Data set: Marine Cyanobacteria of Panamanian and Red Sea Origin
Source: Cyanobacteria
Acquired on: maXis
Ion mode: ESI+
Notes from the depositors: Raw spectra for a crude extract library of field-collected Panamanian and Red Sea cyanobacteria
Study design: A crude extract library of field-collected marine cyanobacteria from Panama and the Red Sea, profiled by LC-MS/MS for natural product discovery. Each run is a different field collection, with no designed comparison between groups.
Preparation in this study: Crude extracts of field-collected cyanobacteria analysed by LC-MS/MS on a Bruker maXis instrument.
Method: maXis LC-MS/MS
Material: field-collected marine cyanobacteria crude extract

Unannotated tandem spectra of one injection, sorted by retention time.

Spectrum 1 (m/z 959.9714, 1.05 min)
959.959 100
414.398 9
958.001 8
957.955 6

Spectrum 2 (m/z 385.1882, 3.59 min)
205.132 100
183.149 13
178.120 11
206.134 10
366.706 9
184.154 9
110.012 7
156.139 7
187.104 7
341.144 7
172.070 7
348.924 7
267.109 5
309.139 4

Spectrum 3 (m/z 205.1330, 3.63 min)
205.131 100
178.120 47
170.088 7
178.935 6
169.084 5
179.125 5

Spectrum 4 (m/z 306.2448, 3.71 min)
306.241 100
205.130 30
166.158 20
286.839 6
285.109 5
169.080 5
292.975 5
65.026 4
267.102 4
206.139 4
231.126 4
152.152 4
178.120 3
167.172 3
183.146 3

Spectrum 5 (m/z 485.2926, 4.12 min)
412.283 100
466.317 99
430.291 69
337.251 54
485.290 37
413.287 32
467.321 28
470.285 28
449.309 27
448.310 22
319.242 21
471.296 18
227.143 17
414.267 14
476.283 14
338.249 12
229.152 12
213.162 11

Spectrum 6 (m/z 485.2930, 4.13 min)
466.315 100
412.284 96
485.291 93
430.294 54
448.303 50
413.279 49
337.252 47
467.320 40
319.241 36
470.285 28
431.297 26
432.305 19
449.307 18
209.133 18
243.178 17
227.146 14
338.255 13
476.283 13

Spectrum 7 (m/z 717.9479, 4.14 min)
504.264 100
466.317 84
505.269 54
412.283 51
717.947 48
337.251 39
448.307 34
488.295 31
413.289 21
430.290 18
467.317 18
522.278 16
468.322 16
431.300 15
133.087 13
508.271 11
485.284 10
449.305 10

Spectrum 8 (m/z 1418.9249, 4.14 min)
488.298 100
489.302 46
953.607 37
954.608 28
466.314 15
448.297 12
955.614 10
969.563 7
970.579 7
1183.252 6
490.307 6
956.606 6
430.294 6
467.321 6
931.643 4
949.657 4
412.282 4
948.603 4

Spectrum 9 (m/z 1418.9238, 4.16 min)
488.297 100
953.606 54
954.607 40
489.297 40
466.309 15
955.611 13
931.617 10
969.563 9
448.305 8
430.296 8
449.302 8
412.282 6
490.307 6
949.653 6
260.057 5
92.871 4
431.291 4
932.622 4

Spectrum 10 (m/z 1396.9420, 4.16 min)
466.317 100
931.626 78
448.305 49
932.622 42
430.297 37
412.284 35
467.317 34
431.295 18
933.622 16
449.308 13
337.252 10
414.282 7
413.286 6
468.321 6
338.257 6
345.219 5
934.636 4
415.289 3

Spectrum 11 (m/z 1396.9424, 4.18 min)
466.316 100
931.624 79
430.295 65
448.305 55
932.626 44
412.284 31
467.320 29
431.300 17
933.628 16
449.308 13
413.288 10
1396.926 9
468.320 7
934.628 5
432.301 4
450.316 4
337.251 3

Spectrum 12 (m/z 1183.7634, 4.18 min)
466.315 100
969.566 68
430.293 63
448.309 56
412.285 54
970.576 53
1183.750 27
467.318 26
413.286 22
951.097 19
718.441 18
950.595 16
504.257 15
431.297 14
932.621 13
971.575 12
951.598 11
931.620 11

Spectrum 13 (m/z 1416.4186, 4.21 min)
488.298 100
953.608 88
954.602 72
955.612 25
466.315 24
489.296 21
467.322 13
931.613 11
969.578 11
490.304 10
971.573 8
948.654 7
932.627 7
430.305 7
717.935 7
970.597 6
718.441 6
950.671 6

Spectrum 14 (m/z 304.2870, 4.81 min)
304.285 100
256.264 26
122.080 7
118.081 4
210.047 3
128.884 3
257.266 3
256.306 2
302.147 2
258.218 2
286.275 2
233.163 2

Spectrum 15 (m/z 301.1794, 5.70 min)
301.177 100
159.083 11
297.098 7
131.085 6
235.060 6
163.979 6
269.171 6
261.082 4
265.257 4

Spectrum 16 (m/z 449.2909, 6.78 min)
449.286 100
337.158 12
186.086 10
300.157 6
215.093 6
406.234 5

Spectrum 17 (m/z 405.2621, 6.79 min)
405.259 100
398.064 9
197.962 9
160.082 8
293.128 7

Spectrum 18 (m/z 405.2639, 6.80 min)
405.262 100
171.072 7
364.720 6
293.132 4

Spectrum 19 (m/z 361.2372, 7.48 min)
361.236 100
359.174 11
232.088 7
279.151 5
301.138 5

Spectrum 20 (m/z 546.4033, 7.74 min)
529.374 100
546.400 47
530.376 23
403.229 16
177.109 15
291.233 13
247.209 12
404.235 11
133.087 8
186.085 8
328.193 7
432.519 7
420.110 7
531.386 6
248.211 6
527.996 6
127.039 6
265.163 6

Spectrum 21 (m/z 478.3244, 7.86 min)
478.321 100
434.261 8
435.252 6
448.284 5
449.274 4
329.199 4
436.265 4
467.671 4
247.049 3
345.896 3
342.199 3
277.149 3
285.139 3
293.208 2

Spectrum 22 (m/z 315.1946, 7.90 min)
315.194 100
313.189 13
151.073 8
156.077 8
241.140 7
163.116 7
312.216 5
313.217 4

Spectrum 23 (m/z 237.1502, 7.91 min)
225.145 100
107.051 99
218.134 58
204.121 53
163.114 50
154.111 39
174.077 32
108.056 31
224.131 28
235.163 28
149.058 26
165.105 26
143.073 24
151.086 24
185.990 24
233.061 23
135.059 22
193.098 22

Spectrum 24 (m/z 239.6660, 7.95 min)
218.135 100
225.144 80
204.118 60
165.105 34
203.113 20
174.081 15
175.086 14
154.107 11
189.099 11
190.102 11
181.086 10
151.089 10
197.109 7
226.141 7
167.067 7
182.087 7
217.997 7
168.164 6

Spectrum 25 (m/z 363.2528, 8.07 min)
363.250 100
361.225 5
233.034 5
321.162 5
316.354 4
323.199 4
301.179 4

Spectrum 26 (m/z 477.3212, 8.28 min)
477.320 100
194.156 12
330.192 11
135.119 11
458.278 11
212.243 10
337.165 10
439.687 10
435.263 8
177.125 7
199.090 7

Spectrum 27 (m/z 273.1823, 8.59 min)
230.218 100
194.197 90
110.105 56
195.137 51
209.186 50
248.223 49
212.207 45
107.084 30
95.092 30
169.982 30
249.235 25
193.196 22
195.202 21
229.213 21

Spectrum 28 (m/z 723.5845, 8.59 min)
303.182 100
285.173 69
513.382 47
495.375 37
267.164 29
321.193 27
514.384 21
304.188 18
496.377 15
531.400 13
549.485 13
497.371 12
307.180 11
578.518 8
306.221 7
286.177 7
579.520 7
403.196 7

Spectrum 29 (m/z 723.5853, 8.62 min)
303.184 100
285.174 89
513.382 78
495.372 77
267.164 54
321.194 35
304.188 27
496.375 25
514.383 24
723.583 24
531.391 16
286.180 14
323.201 13
579.526 13
269.167 11
549.485 10
550.506 9
515.390 9

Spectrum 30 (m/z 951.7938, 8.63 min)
303.184 100
723.582 71
513.380 68
285.174 64
495.370 52
267.163 36
724.585 29
514.387 26
304.184 25
496.370 19
741.589 15
321.195 15
531.389 15
286.176 11
742.587 11
725.578 8
268.164 8
515.377 5

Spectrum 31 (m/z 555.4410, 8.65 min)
327.229 100
555.435 28
328.232 24
541.508 6
307.249 6
329.241 6
107.088 5
529.353 5
305.242 5
550.370 5
531.355 4
133.101 4
549.378 4
161.135 4
135.118 3
495.369 3
535.378 3
553.317 3

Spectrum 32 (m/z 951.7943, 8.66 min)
723.577 100
303.185 88
285.174 75
495.370 62
513.380 59
724.585 47
514.383 31
742.584 22
496.373 21
267.163 19
725.584 18
741.587 18
304.185 17
286.175 15
321.193 15
531.392 14
743.599 7
497.377 6

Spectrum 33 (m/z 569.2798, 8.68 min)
569.275 100
541.279 11
423.219 11
424.225 9
481.222 8
497.246 7
496.242 7
395.221 4
542.285 4
467.236 3
479.240 2
482.226 2
409.211 2
478.243 2
467.227 2
540.241 2
468.253 2
454.229 2

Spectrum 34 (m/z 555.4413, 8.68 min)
327.229 100
555.437 24
328.231 19
530.364 16
553.315 14
549.361 13
515.417 9
329.237 9
511.339 9
552.362 9
331.149 8
529.351 8
171.109 8
533.357 7
202.054 7
347.176 7
513.352 7
404.241 7

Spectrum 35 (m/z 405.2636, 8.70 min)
405.262 100
303.182 20
267.162 17
371.299 17
275.207 16
266.199 13
275.708 12
371.802 11
304.177 10
285.178 9
286.174 8
257.278 8
342.169 8
371.014 8
344.176 8
153.943 8
362.803 8
174.964 7

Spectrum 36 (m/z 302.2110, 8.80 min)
302.208 100
135.118 10
208.037 7
190.085 5

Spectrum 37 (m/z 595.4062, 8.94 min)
317.181 100
335.189 84
535.232 34
318.184 31
536.237 20
336.196 20
319.187 15
567.259 14
507.242 13
302.207 10
319.155 7
83.906 7
93.070 7
292.977 7
568.264 7
317.345 6
353.191 6
421.202 6

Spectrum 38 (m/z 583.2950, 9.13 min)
583.290 100
555.259 16
423.219 12
496.238 9
409.203 8
581.279 8
556.260 7
509.257 6
467.203 5
497.248 5
481.266 5
438.234 5
581.346 5
425.261 4
424.218 4
482.213 4
491.228 4
554.257 4

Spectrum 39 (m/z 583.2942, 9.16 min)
583.290 100
555.258 17
423.219 11
496.249 8
509.258 6
497.248 6
527.263 6
424.224 6
409.197 5
395.229 5
438.241 4
495.238 4
481.224 4
468.254 4
554.258 4
510.254 4
556.268 4
581.283 4

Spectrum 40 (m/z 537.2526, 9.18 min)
537.248 100
509.257 27
449.197 15
510.250 12
436.225 9
511.272 8
508.200 8
435.226 7
407.192 7
421.203 7
409.242 6
498.288 6
408.232 5
535.338 5
348.259 5
374.293 5
481.258 5
438.239 4

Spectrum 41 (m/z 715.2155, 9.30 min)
628.200 100
630.200 42
577.517 39
631.204 29
632.201 29
629.200 28
715.208 20
555.166 12
581.150 11
641.168 10
567.139 10
672.162 10
563.134 9
627.190 9
509.129 9
511.125 9
565.133 9
669.165 8

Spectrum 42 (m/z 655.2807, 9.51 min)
655.277 100
567.224 59
568.266 45
569.269 30
495.240 19
549.210 15
653.298 13
505.220 13
539.236 12
550.218 11
496.241 10
575.264 9
390.181 8
595.263 8
540.230 8
521.217 8
596.259 8
609.232 7

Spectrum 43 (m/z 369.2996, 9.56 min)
369.296 100
167.997 8
367.253 8
346.163 6

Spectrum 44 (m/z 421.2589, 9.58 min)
421.256 100
153.056 16
362.240 5
309.131 3

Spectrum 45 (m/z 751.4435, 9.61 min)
751.436 100
421.256 85
422.259 29
423.269 11
356.164 8
749.333 8
355.279 8
219.122 7
577.522 7
153.055 6
639.414 6
297.141 6
219.177 5
576.509 5
304.229 5
575.514 5
349.272 5

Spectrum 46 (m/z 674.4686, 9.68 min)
267.122 100
323.186 85
545.308 54
324.190 40
674.469 36
415.175 34
219.176 31
268.127 28
472.249 28
546.321 24
601.371 22
640.423 21
527.299 19
489.251 19
543.407 16
575.518 16
433.188 16
412.226 15

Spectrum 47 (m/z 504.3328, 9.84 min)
504.328 100
502.313 30
335.219 13
444.305 12
235.129 12
162.124 9
378.742 9
246.143 8
249.109 8
101.097 8
356.198 8
254.139 8
501.350 7
313.170 7
134.062 6
179.069 6
190.125 6
332.180 6

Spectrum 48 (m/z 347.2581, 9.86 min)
347.255 100
345.239 13
115.964 3
93.072 3
185.010 3
182.995 3
303.231 2

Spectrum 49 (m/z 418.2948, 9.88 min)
418.291 100
416.274 24
230.134 6
309.125 4
331.226 4
254.138 4
317.206 4

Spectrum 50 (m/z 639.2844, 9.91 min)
639.279 100
565.245 24
538.255 22
561.251 21
451.207 20
562.250 17
621.271 16
466.237 14
521.249 11
547.236 11
492.213 11
589.250 10
493.260 10
522.260 9
465.229 9
566.253 9
505.227 9
551.259 8

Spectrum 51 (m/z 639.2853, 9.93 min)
639.283 100
561.249 59
562.250 21
538.265 19
565.240 16
589.243 12
621.264 11
475.211 11
539.264 11
466.235 10
566.247 8
506.223 8
521.256 8
337.022 8
465.227 7
492.214 7
503.248 7
494.272 7

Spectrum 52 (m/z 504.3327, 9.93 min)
504.329 100
502.315 18
254.140 9
236.124 7
332.182 7
162.128 7
208.130 7
163.114 6
218.112 6
444.312 5
107.048 5
216.093 5
234.107 5
445.319 4
193.051 4
276.205 4
339.163 4
237.126 4

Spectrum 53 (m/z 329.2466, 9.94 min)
105.070 100
329.245 48
228.233 36
183.117 28
122.097 24
327.175 23
313.275 23

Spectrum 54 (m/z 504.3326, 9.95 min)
504.329 100
236.126 12
502.317 12
444.311 11
190.124 10
502.397 8
249.107 7
208.135 6
180.139 5
445.314 5
199.021 4
227.175 4
133.094 4
330.161 4
329.155 4
163.113 3
162.131 3
218.114 3

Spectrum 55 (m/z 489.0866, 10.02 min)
149.022 100
489.083 30
417.023 15
150.028 15
419.017 13
172.955 10
205.086 9
174.949 9
443.871 7
299.123 6
245.080 6
487.451 5

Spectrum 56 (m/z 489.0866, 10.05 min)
149.024 100
489.082 25
417.028 15
419.026 14
150.027 11
172.958 7
245.083 6
205.084 6
121.029 5
418.027 4
174.954 4
487.361 3
299.124 3
126.893 2
279.125 2
441.114 2
82.958 2
321.803 2

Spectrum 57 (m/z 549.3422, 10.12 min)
549.339 100
437.210 6
225.080 6
179.071 5
547.372 5
377.192 5
438.226 5
189.057 5
546.377 3
207.059 3
133.068 3
489.312 3
265.069 3
325.085 3
547.248 3
313.202 3
72.954 3
274.186 3

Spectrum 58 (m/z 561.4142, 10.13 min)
561.412 100
559.132 14
333.204 7
559.383 7
301.205 4
335.203 4
404.202 3
558.391 3
463.303 3
317.183 3
267.030 3

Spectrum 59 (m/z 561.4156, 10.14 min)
561.411 100
559.126 10
333.203 8
301.210 3
263.132 3
315.190 2
302.210 2
181.017 2
196.997 2
207.126 2
277.207 2
463.300 1
275.163 1
334.202 1
276.159 1
559.329 1
303.217 1
521.354 1

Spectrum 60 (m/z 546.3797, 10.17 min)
546.375 100
225.076 49
207.067 38
179.070 36
489.318 33
377.194 32
226.079 28
437.216 27
161.061 27
265.073 24
133.064 21
355.214 16
152.078 16
243.089 15
356.211 15
543.385 15
151.077 14
307.085 13

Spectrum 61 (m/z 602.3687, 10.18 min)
602.365 100
370.201 18
246.147 17
292.153 16
482.327 12
490.235 11
256.133 10
247.153 10
543.353 10
600.519 9
430.225 9
542.337 8
599.392 8
274.142 8
228.144 7
201.132 6
173.063 6
314.135 6

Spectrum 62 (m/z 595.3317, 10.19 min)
595.327 100
551.299 7
567.303 5
568.297 4
421.245 4
568.333 4
522.304 4
523.297 3
552.303 3
479.247 3
408.232 2
535.307 2
593.279 2
331.219 2
466.267 2
577.311 2
450.254 2
578.315 2

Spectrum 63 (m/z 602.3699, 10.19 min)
602.367 100
228.140 21
292.151 16
246.150 14
430.219 12
274.146 10
542.348 10
256.133 9
543.354 9
150.132 9
201.126 7
370.204 7
204.063 7
600.525 6
490.234 5
145.067 5
229.137 5
152.111 5

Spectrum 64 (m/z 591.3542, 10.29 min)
421.238 100
567.299 85
522.296 74
479.253 58
235.133 52
591.351 48
476.257 37
533.250 36
589.381 34
465.220 33
475.251 30
566.291 29
589.311 23
521.289 23
225.154 22
461.240 21
589.366 21
435.252 20

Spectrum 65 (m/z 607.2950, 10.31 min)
607.290 100
533.256 33
550.253 17
534.257 13
535.267 13
551.254 11
536.271 10
327.227 9
604.397 7
591.329 7
308.148 6
477.228 6
565.316 5
521.228 5
450.233 4
460.223 4
506.233 4
561.257 4

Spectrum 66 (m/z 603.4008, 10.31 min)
603.398 100
533.251 64
600.520 62
535.270 30
601.520 26
279.209 21
335.192 20
339.213 20
534.263 19
436.116 17
542.350 17
409.263 15
484.376 15
151.149 14
387.260 14
563.268 13
274.148 13
251.144 12

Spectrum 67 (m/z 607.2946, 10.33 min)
607.290 100
533.258 41
535.269 34
591.333 25
604.401 22
550.256 22
536.269 18
489.261 16
534.255 16
565.312 15
461.230 15
551.263 14
436.223 12
517.298 12
234.142 12
487.272 9
603.377 9
490.283 9

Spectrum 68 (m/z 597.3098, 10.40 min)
597.307 100
569.310 14
541.282 11
423.218 11
424.219 10
481.220 9
570.322 8
524.274 8
525.280 7
569.280 6
595.328 6
478.231 5
567.302 5
571.256 4
395.228 4
316.241 4
438.237 4
286.122 4

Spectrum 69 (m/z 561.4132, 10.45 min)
503.243 100
521.253 68
420.232 68
537.248 44
492.218 29
493.262 21
477.261 14
522.255 11
478.228 11
561.411 11
421.236 9
504.246 9
464.218 9
494.268 9
434.238 8
461.224 8
463.175 8
488.218 7

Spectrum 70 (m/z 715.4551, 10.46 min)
577.515 100
715.448 33
578.529 15
694.336 15
544.291 11
579.531 9
137.131 9
575.506 9
313.277 8
377.215 7
221.149 6
277.257 6
265.249 6
288.161 6
655.429 5
409.192 5
164.010 5
501.302 5

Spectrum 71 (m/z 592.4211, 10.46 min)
423.223 100
395.214 81
550.258 78
589.456 70
569.268 64
304.158 64
524.277 59
522.250 58
509.251 54
519.331 53
211.864 50
537.288 50
476.178 49
496.257 49
589.405 48
190.121 47
477.212 46
569.311 46

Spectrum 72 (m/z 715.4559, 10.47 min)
577.518 100
578.520 33
634.318 18
313.272 14
239.236 13
694.345 13
619.306 13
308.297 12
230.128 10
95.084 10
575.506 10
715.455 10
544.288 10
265.251 9
656.435 9
280.254 8
221.113 8
289.161 8

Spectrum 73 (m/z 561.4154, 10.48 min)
503.243 100
420.232 99
521.253 65
537.249 60
421.234 39
493.260 37
522.254 33
477.191 26
492.216 25
475.244 23
506.229 20
488.219 17
464.228 17
504.249 16
505.221 16
418.218 15
463.178 15
341.188 13

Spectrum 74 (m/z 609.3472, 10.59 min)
609.342 100
308.147 12
537.289 11
565.316 9
463.247 8
231.155 7
567.300 7
310.131 7
581.353 6
606.390 6
423.277 6
563.306 6
607.406 5
283.258 5
564.301 4
582.339 4
309.144 4
494.281 4
